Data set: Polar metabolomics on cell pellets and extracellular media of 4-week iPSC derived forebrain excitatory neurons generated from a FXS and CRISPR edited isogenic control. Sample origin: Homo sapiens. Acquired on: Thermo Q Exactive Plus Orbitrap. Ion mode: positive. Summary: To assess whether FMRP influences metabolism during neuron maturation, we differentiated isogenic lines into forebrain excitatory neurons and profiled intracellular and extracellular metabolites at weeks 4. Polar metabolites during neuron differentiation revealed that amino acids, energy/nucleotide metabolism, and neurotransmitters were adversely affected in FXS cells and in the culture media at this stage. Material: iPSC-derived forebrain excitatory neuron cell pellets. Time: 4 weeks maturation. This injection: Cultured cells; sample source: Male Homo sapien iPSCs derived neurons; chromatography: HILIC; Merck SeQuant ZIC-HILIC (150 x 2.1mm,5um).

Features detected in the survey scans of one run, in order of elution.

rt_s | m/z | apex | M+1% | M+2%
155 | 214.099 | 7.5e4 | - | -
156 | 156.991 | 4.6e4 | - | -
158 | 111.092 | 8.3e5 | - | -
158 | 170.118 | 2.6e5 | - | -
158 | 170.081 | 6.4e4 | - | -
158 | 142.159 | 6.1e4 | - | -
158 | 212.087 | 5.9e4 | - | -
158 | 445.120 | 5.7e4 | - | -
159 | 125.071 | 2.4e5 | - | -
159 | 164.093 | 6.7e4 | - | -
160 | 155.118 | 1.5e5 | - | -
160 | 198.053 | 9.2e4 | - | -
160 | 222.053 | 9.0e4 | - | -
160 | 401.154 | 6.8e4 | - | -
162 | 137.071 | 9.5e4 | - | -
162 | 206.067 | 6.0e4 | - | -
162 | 376.101 | 4.4e4 | - | -
163 | 138.103 | 4.7e4 | - | -
163 | 234.185 | 4.3e4 | - | -
165 | 181.026 | 2.1e5 | - | -
165 | 124.112 | 9.3e4 | - | -
165 | 365.207 | 6.0e4 | - | -
165 | 125.038 | 5.4e4 | - | -
165 | 97.992 | 5.3e4 | - | -
166 | 332.331 | 6.8e5 | 23 | -
166 | 360.128 | 4.1e5 | 16 | -
166 | 210.197 | 2.5e5 | - | -
166 | 212.091 | 9.2e4 | - | -
166 | 186.124 | 8.9e4 | - | -
166 | 183.078 | 7.5e4 | - | -
166 | 836.236 | 7.1e4 | - | -
166 | 139.095 | 6.1e4 | - | -
166 | 140.071 | 6.1e4 | - | -
168 | 242.284 | 5.1e5 | 17 | -
168 | 168.123 | 2.5e5 | - | -
169 | 286.311 | 4.4e4 | - | -
171 | 138.091 | 6.4e5 | - | -
171 | 126.103 | 5.6e4 | - | -
171 | 214.108 | 4.4e4 | - | -
172 | 110.060 | 1.3e5 | - | -
172 | 190.050 | 9.6e4 | - | -
172 | 127.050 | 4.7e4 | - | -
172 | 91.095 | 4.0e4 | - | -
174 | 115.087 | 2.9e5 | - | -
174 | 224.105 | 7.1e4 | - | -
174 | 228.146 | 6.5e4 | - | -
174 | 176.092 | 5.9e4 | - | -
174 | 131.082 | 5.2e4 | - | -
174 | 165.102 | 4.8e4 | - | -
174 | 245.101 | 4.2e4 | - | -
175 | 206.139 | 3.9e5 | - | -
175 | 126.078 | 1.4e5 | - | -
175 | 181.108 | 7.5e4 | - | -
175 | 299.100 | 6.2e4 | - | -
175 | 423.087 | 5.6e4 | - | -
175 | 108.056 | 5.2e4 | - | -
175 | 200.237 | 4.7e4 | - | -
176 | 81.018 | 9.2e5 | - | -
176 | 85.029 | 1.2e5 | - | -
176 | 224.103 | 9.3e4 | - | -
176 | 152.100 | 8.1e4 | - | -
176 | 194.154 | 4.6e4 | - | -
178 | 284.331 | 1.1e5 | - | -
178 | 198.149 | 6.1e4 | - | -
178 | 181.097 | 5.6e4 | - | -
178 | 910.255 | 5.1e4 | - | -
179 | 208.154 | 1.0e5 | - | -
179 | 246.134 | 7.4e4 | - | -
179 | 207.142 | 4.9e4 | - | -
179 | 206.067 | 4.5e4 | - | -
181 | 102.128 | 6.1e5 | 7 | -
181 | 157.170 | 5.9e5 | 10 | -
181 | 298.097 | 4.5e5 | - | -
181 | 225.111 | 2.3e5 | - | -
181 | 368.425 | 1.7e5 | - | -
181 | 89.071 | 1.2e5 | - | -
181 | 141.102 | 6.8e4 | - | -
181 | 153.077 | 5.4e4 | - | -
181 | 223.169 | 4.1e4 | - | -
181 | 290.269 | 3.9e4 | - | -
182 | 304.300 | 1.4e5 | - | -
182 | 215.158 | 5.5e4 | - | -
182 | 150.128 | 5.1e4 | - | -
184 | 128.144 | 5.6e4 | - | -
184 | 101.035 | 5.1e4 | - | -
184 | 208.170 | 4.2e4 | - | -
184 | 245.101 | 3.7e4 | - | -
185 | 906.259 | 2.4e5 | 77 | 66
185 | 85.029 | 1.9e5 | - | -
185 | 143.082 | 1.0e5 | - | -
185 | 318.279 | 1.0e5 | - | -
185 | 175.098 | 7.2e4 | - | -
185 | 876.799 | 5.8e4 | - | -
185 | 133.080 | 5.6e4 | - | -
185 | 112.040 | 5.5e4 | - | -
185 | 560.471 | 5.5e4 | - | -
185 | 211.108 | 3.8e4 | - | -
187 | 199.108 | 1.6e5 | - | -
187 | 355.063 | 1.1e5 | - | -
187 | 212.128 | 5.6e4 | - | -
